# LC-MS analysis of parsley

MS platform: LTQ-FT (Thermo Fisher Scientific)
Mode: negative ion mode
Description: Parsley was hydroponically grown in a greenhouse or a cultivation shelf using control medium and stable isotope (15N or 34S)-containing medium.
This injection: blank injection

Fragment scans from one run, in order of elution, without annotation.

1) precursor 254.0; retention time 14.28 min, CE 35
#Product m/z,height
118.8,3
142.0,2
163.0,4
184.9,5
207.3,100
208.1,87
209.3,31
210.1,24
210.9,6
216.0,13
217.7,87
221.9,3
226.1,10
236.1,95
240.0,6

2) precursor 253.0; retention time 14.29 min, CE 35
#Product m/z,height
207.0,100
209.1,2
235.0,2

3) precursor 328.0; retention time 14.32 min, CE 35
#Product m/z,height
235.9,14
281.9,100
291.4,6
309.6,2

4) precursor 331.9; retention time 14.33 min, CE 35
#Product m/z,height
185.0,3
240.1,8
285.9,100
289.0,4
303.7,3
314.0,7

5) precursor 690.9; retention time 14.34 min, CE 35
#Product m/z,height
325.6,19
581.0,55
623.2,9
635.9,100
644.9,16
659.0,22
667.0,100
672.9,88

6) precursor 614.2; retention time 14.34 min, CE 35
#Product m/z,height
265.1,48
474.1,25
479.3,43
517.9,37
540.4,36
546.0,15
549.0,21
568.2,27
570.0,100
577.4,38
592.2,87

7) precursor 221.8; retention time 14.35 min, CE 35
#Product m/z,height
145.9,8
158.9,3
177.7,32
186.3,6
192.8,4
194.5,5
203.9,100
221.8,9

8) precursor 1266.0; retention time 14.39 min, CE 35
#Product m/z,height
725.2,5
906.2,6
1106.1,100
1203.5,2

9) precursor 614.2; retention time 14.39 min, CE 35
#Product m/z,height
555.9,37
567.7,100
577.8,44
595.9,67
600.0,39
604.7,5
605.3,30

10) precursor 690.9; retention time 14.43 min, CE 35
#Product m/z,height
341.2,58
549.4,36
644.8,100
646.6,25
656.0,19
659.2,57
667.9,21
670.1,51
682.3,14

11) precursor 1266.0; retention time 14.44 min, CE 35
#Product m/z,height
1006.1,68
1106.2,100

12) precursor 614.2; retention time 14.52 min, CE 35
#Product m/z,height
518.4,8
533.0,100
550.9,67
567.7,60
581.7,21
584.1,30
587.2,36
593.5,23
594.8,13
595.6,29
597.1,45
604.9,84
614.4,11

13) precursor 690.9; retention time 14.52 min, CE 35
#Product m/z,height
305.9,21
474.8,100
574.8,12
618.0,38
644.9,13

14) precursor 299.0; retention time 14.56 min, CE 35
#Product m/z,height
253.0,100
255.0,3

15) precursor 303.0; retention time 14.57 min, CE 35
#Product m/z,height
256.9,100
259.1,6
284.9,19

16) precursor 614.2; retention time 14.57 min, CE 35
#Product m/z,height
449.7,25
529.9,23
547.1,26
567.9,100
594.9,20
595.6,15
596.7,37

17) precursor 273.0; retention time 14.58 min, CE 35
#Product m/z,height
181.0,3
227.1,100
229.1,10
258.0,3

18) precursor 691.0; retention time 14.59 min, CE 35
#Product m/z,height
409.1,17
599.8,32
600.6,26
622.7,100
632.8,12
654.9,8
672.8,10

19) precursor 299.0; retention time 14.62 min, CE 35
#Product m/z,height
253.0,100
280.9,2

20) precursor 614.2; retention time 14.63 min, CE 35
#Product m/z,height
399.4,6
435.0,30
529.7,22
540.8,100
568.0,28
570.3,29
571.8,21
584.3,65
614.5,55

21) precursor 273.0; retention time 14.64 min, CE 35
#Product m/z,height
227.1,100
229.0,6
254.9,8

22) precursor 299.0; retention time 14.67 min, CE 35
#Product m/z,height
253.1,100
254.9,2

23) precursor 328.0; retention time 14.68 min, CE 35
#Product m/z,height
235.0,4
235.9,11
282.0,100
283.9,11
292.2,7
310.1,5
311.1,4
328.1,3

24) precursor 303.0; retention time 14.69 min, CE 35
#Product m/z,height
257.0,100
280.5,3
285.1,6

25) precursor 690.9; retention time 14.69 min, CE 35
#Product m/z,height
558.7,32
600.8,7
644.9,5
655.0,7
672.3,35
681.5,100
682.2,14

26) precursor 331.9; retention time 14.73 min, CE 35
#Product m/z,height
235.9,3
240.0,7
285.9,100
287.8,3
302.1,4
314.2,3

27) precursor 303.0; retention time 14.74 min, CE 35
#Product m/z,height
257.0,100
285.0,8

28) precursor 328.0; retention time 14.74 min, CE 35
#Product m/z,height
183.9,3
197.3,3
213.9,2
236.1,22
238.0,2
281.9,100
283.9,10
310.0,4
310.8,3
319.4,4

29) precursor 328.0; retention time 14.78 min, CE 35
#Product m/z,height
198.0,3
235.0,5
236.1,33
247.3,3
265.1,6
266.1,3
272.8,3
282.0,100
284.0,6
308.3,4
310.1,5
318.0,2

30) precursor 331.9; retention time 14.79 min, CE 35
#Product m/z,height
235.9,7
240.0,9
258.0,4
268.9,4
284.9,6
286.0,100
288.1,2
295.9,2
298.9,3
304.3,3
314.0,14

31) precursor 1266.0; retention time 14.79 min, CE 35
#Product m/z,height
804.0,26
906.2,36
1005.9,49
1106.2,100

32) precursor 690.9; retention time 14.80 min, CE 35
#Product m/z,height
420.9,23
644.8,100
648.0,81
673.1,61
691.0,43

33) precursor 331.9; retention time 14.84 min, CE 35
#Product m/z,height
235.1,4
240.0,14
286.0,100
303.5,21
324.0,6

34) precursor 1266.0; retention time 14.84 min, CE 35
#Product m/z,height
1006.0,38
1106.2,100
1255.8,87

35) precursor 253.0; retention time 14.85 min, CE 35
#Product m/z,height
207.1,100
209.0,6
234.9,2

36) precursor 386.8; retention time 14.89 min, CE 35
#Product m/z,height
340.9,100
369.0,27

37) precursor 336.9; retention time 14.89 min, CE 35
#Product m/z,height
146.8,8
190.9,62
262.9,9
290.7,5
292.8,100
318.9,4

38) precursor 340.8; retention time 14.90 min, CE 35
#Product m/z,height
191.0,3
250.7,3
294.9,44
296.8,100
312.9,10
322.8,41
340.7,5

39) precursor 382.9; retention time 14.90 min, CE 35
#Product m/z,height
337.0,100

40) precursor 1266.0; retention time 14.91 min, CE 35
#Product m/z,height
1106.1,100
1119.3,9
1235.7,17
